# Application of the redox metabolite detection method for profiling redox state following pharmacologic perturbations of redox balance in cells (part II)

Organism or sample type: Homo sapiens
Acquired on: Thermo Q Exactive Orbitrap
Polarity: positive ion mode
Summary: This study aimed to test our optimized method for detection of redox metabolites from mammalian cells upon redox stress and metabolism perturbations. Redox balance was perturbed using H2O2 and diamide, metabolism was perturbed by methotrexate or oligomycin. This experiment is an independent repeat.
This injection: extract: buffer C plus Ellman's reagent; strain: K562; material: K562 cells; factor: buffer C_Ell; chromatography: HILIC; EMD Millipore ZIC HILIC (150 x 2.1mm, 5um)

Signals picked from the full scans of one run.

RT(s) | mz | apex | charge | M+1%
174 | 183.078 | 1.3e5 | - | -
174 | 532.384 | 1.3e5 | - | -
174 | 98.984 | 9.0e4 | - | -
174 | 332.182 | 7.6e4 | - | -
176 | 155.081 | 6.7e5 | - | -
176 | 234.077 | 5.5e5 | - | -
176 | 431.384 | 4.2e5 | - | -
176 | 275.106 | 4.1e5 | - | -
176 | 448.363 | 4.1e5 | - | -
176 | 178.122 | 3.7e5 | - | -
176 | 428.275 | 3.6e5 | - | -
176 | 132.102 | 3.5e5 | - | -
176 | 192.069 | 2.4e5 | - | -
176 | 560.470 | 2.2e5 | - | -
176 | 272.185 | 2.1e5 | - | -
176 | 228.232 | 2.1e5 | - | -
178 | 171.149 | 1.0e6 | 1 | 14
178 | 180.065 | 8.1e5 | - | -
178 | 425.137 | 8.1e5 | 1 | 22
178 | 332.331 | 6.1e5 | - | -
178 | 79.030 | 5.6e5 | - | -
178 | 152.047 | 4.7e5 | - | -
178 | 83.060 | 4.7e5 | - | -
178 | 105.033 | 4.5e5 | - | -
178 | 104.070 | 3.4e5 | - | -
178 | 197.015 | 3.2e5 | - | -
178 | 217.014 | 3.2e5 | - | -
178 | 224.029 | 2.2e5 | - | -
178 | 272.112 | 2.2e5 | - | -
178 | 100.112 | 1.6e5 | - | -
180 | 174.055 | 8.4e5 | - | -
180 | 268.960 | 8.3e5 | - | -
180 | 190.050 | 7.5e5 | - | -
180 | 120.048 | 4.7e5 | - | -
180 | 129.075 | 4.6e5 | - | -
180 | 212.993 | 3.2e5 | - | -
180 | 808.583 | 2.7e5 | - | -
180 | 158.035 | 2.6e5 | - | -
180 | 250.051 | 2.5e5 | - | -
180 | 440.267 | 2.4e5 | - | -
180 | 383.399 | 2.0e5 | - | -
180 | 330.008 | 2.0e5 | - | -
180 | 144.065 | 1.8e5 | - | -
180 | 514.931 | 1.6e5 | - | -
180 | 399.249 | 1.3e5 | - | -
182 | 79.013 | 8.0e5 | - | -
182 | 420.331 | 5.9e5 | 1 | 35
182 | 170.096 | 3.9e5 | - | -
182 | 124.052 | 2.8e5 | - | -
182 | 433.330 | 2.4e5 | - | -
182 | 374.062 | 2.3e5 | - | -
182 | 141.139 | 2.0e5 | - | -
182 | 247.107 | 1.8e5 | - | -
182 | 219.174 | 1.7e5 | - | -
182 | 134.979 | 1.5e5 | - | -
185 | 263.096 | 9.0e5 | - | -
185 | 194.085 | 2.7e5 | - | -
185 | 409.183 | 2.7e5 | - | -
185 | 358.233 | 2.3e5 | - | -
185 | 330.166 | 2.3e5 | - | -
185 | 279.158 | 2.2e5 | - | -
185 | 513.356 | 1.9e5 | - | -
185 | 770.603 | 1.5e5 | - | -
185 | 292.165 | 1.2e5 | - | -
185 | 203.183 | 9.9e4 | - | -
185 | 308.206 | 7.3e4 | - | -
187 | 88.076 | 3.8e5 | - | -
187 | 340.267 | 2.3e5 | - | -
187 | 328.011 | 1.8e5 | - | -
187 | 103.955 | 1.5e5 | - | -
187 | 149.013 | 1.4e5 | - | -
187 | 247.167 | 1.4e5 | - | -
187 | 205.086 | 1.3e5 | - | -
187 | 308.952 | 9.5e4 | - | -
187 | 120.056 | 9.2e4 | - | -
189 | 146.980 | 7.2e5 | - | -
189 | 170.092 | 3.6e5 | - | -
189 | 252.109 | 3.2e5 | - | -
189 | 179.103 | 2.4e5 | - | -
189 | 163.133 | 2.2e5 | - | -
189 | 161.096 | 2.0e5 | - | -
189 | 154.044 | 1.9e5 | - | -
189 | 84.620 | 1.8e5 | - | -
189 | 814.686 | 1.7e5 | - | -
189 | 367.095 | 1.7e5 | - | -
189 | 460.269 | 1.6e5 | - | -
189 | 794.603 | 1.5e5 | - | -
189 | 251.185 | 1.4e5 | - | -
189 | 325.143 | 1.4e5 | - | -
189 | 358.200 | 1.3e5 | - | -
189 | 754.534 | 1.3e5 | - | -
189 | 730.536 | 1.2e5 | - | -
189 | 298.186 | 1.1e5 | - | -
189 | 87.399 | 1.1e5 | - | -
189 | 792.559 | 1.1e5 | - | -
189 | 465.377 | 1.0e5 | - | -
189 | 756.550 | 9.9e4 | - | -
189 | 809.588 | 9.7e4 | - | -
189 | 444.331 | 9.1e4 | - | -
189 | 376.059 | 9.0e4 | - | -
189 | 791.623 | 8.6e4 | - | -
189 | 787.664 | 8.5e4 | - | -
189 | 186.196 | 7.3e4 | - | -
189 | 471.105 | 7.2e4 | - | -
189 | 181.086 | 7.1e4 | - | -
189 | 324.216 | 7.0e4 | - | -
189 | 140.126 | 6.7e4 | - | -
189 | 758.219 | 6.1e4 | - | -
191 | 202.180 | 7.2e5 | - | -
191 | 399.027 | 4.1e5 | 1 | 20
191 | 377.045 | 2.6e5 | - | -
191 | 187.126 | 2.4e5 | - | -
191 | 321.057 | 1.9e5 | - | -
191 | 253.128 | 1.8e5 | - | -
191 | 285.200 | 1.8e5 | - | -
191 | 250.093 | 1.6e5 | - | -
191 | 252.997 | 1.5e5 | - | -
191 | 412.153 | 1.3e5 | - | -
191 | 130.086 | 1.3e5 | - | -
191 | 136.022 | 1.3e5 | - | -
191 | 270.154 | 1.3e5 | - | -
191 | 745.556 | 1.2e5 | - | -
191 | 184.073 | 1.2e5 | - | -
191 | 532.439 | 1.0e5 | - | -
191 | 235.169 | 9.9e4 | - | -
191 | 750.540 | 9.6e4 | - | -
191 | 775.638 | 9.5e4 | - | -
191 | 768.551 | 9.4e4 | - | -
191 | 785.651 | 9.1e4 | - | -
191 | 482.405 | 8.5e4 | - | -
191 | 300.201 | 8.3e4 | - | -
191 | 219.195 | 8.0e4 | - | -
191 | 644.997 | 7.6e4 | - | -
191 | 717.560 | 6.5e4 | - | -
191 | 394.352 | 6.1e4 | - | -
191 | 170.117 | 6.1e4 | - | -
193 | 290.123 | 4.7e5 | - | -
193 | 400.120 | 3.6e5 | 1 | 26
193 | 504.887 | 2.1e5 | - | -
193 | 355.045 | 2.0e5 | - | -
193 | 785.587 | 1.9e5 | - | -
193 | 355.040 | 1.8e5 | - | -
193 | 339.344 | 1.8e5 | - | -
193 | 126.066 | 1.7e5 | - | -
193 | 141.066 | 1.6e5 | - | -
193 | 244.190 | 1.6e5 | - | -
193 | 834.599 | 1.5e5 | - | -
193 | 194.118 | 1.4e5 | - | -
193 | 177.113 | 1.4e5 | - | -
193 | 119.085 | 1.3e5 | - | -
193 | 300.169 | 1.2e5 | - | -
193 | 836.959 | 1.2e5 | - | -
193 | 806.569 | 1.2e5 | - | -
193 | 159.117 | 9.8e4 | - | -
193 | 393.019 | 9.5e4 | - | -
193 | 690.541 | 9.0e4 | - | -
193 | 693.992 | 7.3e4 | - | -
193 | 234.185 | 7.0e4 | - | -
193 | 239.175 | 6.8e4 | - | -
195 | 482.905 | 7.2e5 | 1 | 19
195 | 113.071 | 3.4e5 | - | -
195 | 842.660 | 1.1e5 | - | -
195 | 179.107 | 9.4e4 | - | -
195 | 143.154 | 8.4e4 | - | -
195 | 708.510 | 8.2e4 | - | -
195 | 130.050 | 7.6e4 | - | -
195 | 163.075 | 7.6e4 | - | -
195 | 693.560 | 7.2e4 | - | -
195 | 358.295 | 6.9e4 | - | -
197 | 269.138 | 4.3e5 | - | -
197 | 244.154 | 2.7e5 | - | -
197 | 234.133 | 2.5e5 | - | -
197 | 313.143 | 2.3e5 | - | -
197 | 314.195 | 2.2e5 | - | -
197 | 204.123 | 2.1e5 | - | -
197 | 197.103 | 1.5e5 | - | -
197 | 498.879 | 1.3e5 | - | -
197 | 199.169 | 1.3e5 | - | -
197 | 474.378 | 1.1e5 | - | -
197 | 158.165 | 7.3e4 | - | -
197 | 437.345 | 7.0e4 | - | -
197 | 156.065 | 6.7e4 | - | -
197 | 125.107 | 6.3e4 | - | -
197 | 256.175 | 6.0e4 | - | -
197 | 350.326 | 5.9e4 | - | -
197 | 151.112 | 5.8e4 | - | -
197 | 526.431 | 4.7e4 | - | -
200 | 414.169 | 2.1e5 | - | -
200 | 279.133 | 1.1e5 | - | -
200 | 186.112 | 1.0e5 | - | -
200 | 432.387 | 8.5e4 | - | -
200 | 477.152 | 6.7e4 | - | -
202 | 74.098 | 1.6e5 | - | -
202 | 172.097 | 1.4e5 | - | -
202 | 304.248 | 6.9e4 | - | -
202 | 149.117 | 6.5e4 | - | -
202 | 459.415 | 5.7e4 | - | -
202 | 90.091 | 5.6e4 | - | -
202 | 131.118 | 4.8e4 | - | -
204 | 472.915 | 3.4e5 | - | -
